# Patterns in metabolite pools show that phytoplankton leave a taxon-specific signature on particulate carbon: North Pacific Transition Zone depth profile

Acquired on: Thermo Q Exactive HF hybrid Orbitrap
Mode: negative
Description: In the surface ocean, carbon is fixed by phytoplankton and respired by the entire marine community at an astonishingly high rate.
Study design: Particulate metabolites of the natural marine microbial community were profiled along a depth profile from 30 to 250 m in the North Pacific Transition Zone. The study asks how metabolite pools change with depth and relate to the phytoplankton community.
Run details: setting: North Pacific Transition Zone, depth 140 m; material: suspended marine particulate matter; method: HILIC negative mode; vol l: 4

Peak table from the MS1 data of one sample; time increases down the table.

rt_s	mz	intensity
237	60.974	1.7e5
237	137.940	1.6e5
238	171.066	1.5e5
238	213.073	1.2e5
239	95.979	1.4e5
239	238.128	1.3e5
239	187.061	8.6e4
240	129.091	1.3e5
240	160.911	1.3e5
242	293.177	9.3e4
243	132.056	3.6e5
243	91.029	2.6e5
243	61.009	2.0e5
244	61.003	3.3e5
247	227.578	2.6e5
248	109.040	3.9e5
248	107.035	3.6e5
248	60.979	2.5e5
249	61.028	2.3e5
249	79.956	1.0e5
250	110.975	3.2e5
251	61.009	2.1e5
251	72.992	1.7e5
251	284.268	1.6e5
252	61.037	1.2e5
253	112.985	1.0e5
256	186.007	2.2e5
256	226.054	1.4e5
256	89.023	1.0e5
256	199.170	9.6e4
257	96.959	1.7e5
260	61.027	3.3e5
260	78.918	1.5e5
262	82.040	4.2e5
262	81.045	2.0e5
262	171.066	1.9e5
262	123.055	1.8e5
262	261.097	1.4e5
263	102.055	1.3e5
265	60.957	3.8e5
265	120.056	2.1e5
267	421.169	9.3e4
268	132.056	2.8e5
268	91.029	2.1e5
269	60.974	2.4e5
272	60.976	1.5e5
272	115.003	8.1e4
273	199.170	9.0e4
273	60.979	2.3e5
274	227.580	2.0e5
274	117.018	1.6e5
274	158.008	1.5e5
275	339.905	1.7e5
275	111.019	8.6e4
276	80.011	1.3e5
277	227.577	2.2e5
279	60.979	1.9e5
279	96.976	9.7e4
280	143.070	8.5e4
281	101.023	1.2e5
281	157.050	1.1e5
281	302.034	8.2e4
283	107.035	3.6e5
283	123.055	1.5e5
283	81.045	1.4e5
283	213.073	1.3e5
284	89.023	1.5e5
284	61.027	3.6e5
284	64.000	1.4e5
285	93.000	3.2e5
286	134.046	2.3e5
286	158.008	1.0e5
288	129.091	1.3e5
289	98.024	1.4e5
293	115.039	3.3e5
293	71.013	1.7e5
294	238.109	1.7e5
295	238.128	1.1e5
296	61.009	2.2e5
296	60.974	1.9e5
296	112.998	1.3e5
296	184.007	8.3e4
297	256.086	2.0e5
297	157.050	1.5e5
298	124.051	1.8e5
300	91.029	3.4e5
300	123.055	2.1e5
300	158.911	1.4e5
300	250.037	8.3e4
301	101.023	1.3e5
302	129.055	1.6e5
302	357.062	1.1e5
303	227.575	2.4e5
303	226.054	1.5e5
304	81.045	1.4e5
304	78.918	1.4e5
305	91.039	9.2e4
307	61.005	2.0e5
307	115.003	7.4e4
307	256.237	2.0e5
307	188.905	1.7e5
307	362.715	1.2e5
307	171.066	1.1e5
307	302.035	9.1e4
308	158.008	1.1e5
309	360.716	1.3e5
310	316.740	2.5e5
310	227.202	1.8e5
310	137.940	1.7e5
310	96.959	1.4e5
311	217.836	2.7e5
311	61.009	1.9e5
312	100.039	1.6e5
312	304.771	1.4e5
312	88.003	1.2e5
313	60.948	4.3e5
314	61.037	1.4e5
314	129.091	1.2e5
315	273.077	1.8e5
316	120.056	1.7e5
316	338.910	1.1e5
317	60.974	1.7e5
317	61.027	3.7e5
317	60.980	3.0e5
317	248.894	2.3e5
317	250.892	1.3e5
317	221.875	1.1e5
318	63.991	1.8e5
318	117.018	1.2e5
319	146.965	3.5e5
319	227.576	2.3e5
319	430.835	1.5e5
320	158.911	1.6e5
320	127.896	1.5e5
321	303.766	4.3e5
321	216.830	3.8e5
321	435.805	2.2e5
321	196.867	2.2e5
321	517.770	1.7e5
321	515.772	1.6e5
321	72.992	1.4e5
321	96.959	1.3e5
322	105.935	2.7e5
322	194.868	2.6e5
323	125.899	3.6e5
323	296.799	3.2e5
323	305.764	3.0e5
323	383.734	1.4e5
323	226.054	1.1e5
324	132.929	1.8e5
324	160.911	1.3e5
325	207.865	4.1e5
325	213.073	1.1e5
326	130.930	3.6e5
326	301.768	2.3e5
326	437.803	2.4e5
328	91.029	2.4e5
328	60.974	1.9e5
329	91.039	3.2e5
329	81.045	1.6e5
329	284.268	1.4e5
329	60.978	1.4e5
330	61.998	1.9e5
330	100.039	1.4e5
330	96.976	9.0e4
330	102.055	9.0e4
331	180.090	1.4e5
332	71.013	1.7e5
332	129.091	1.5e5
333	61.009	2.2e5
333	60.974	2.0e5
333	79.956	1.1e5
334	180.094	3.3e5
334	112.985	1.0e5
335	227.202	1.5e5
335	82.029	1.4e5
335	390.176	1.1e5
335	76.990	9.5e4
336	178.081	1.9e5
336	562.875	1.4e5
336	78.918	1.4e5
337	143.034	2.0e5
337	206.047	1.6e5
338	60.967	1.6e5
338	111.019	1.0e5
339	127.896	9.5e4
340	135.097	1.9e5
342	96.959	1.4e5
343	171.066	1.4e5
344	173.045	8.1e4
345	60.979	1.5e5
345	187.061	1.3e5
348	60.957	2.7e5
348	124.051	1.4e5
349	227.578	2.2e5
349	101.023	1.4e5
349	390.176	1.1e5
350	60.974	2.1e5
351	115.003	7.7e4
352	129.055	1.3e5
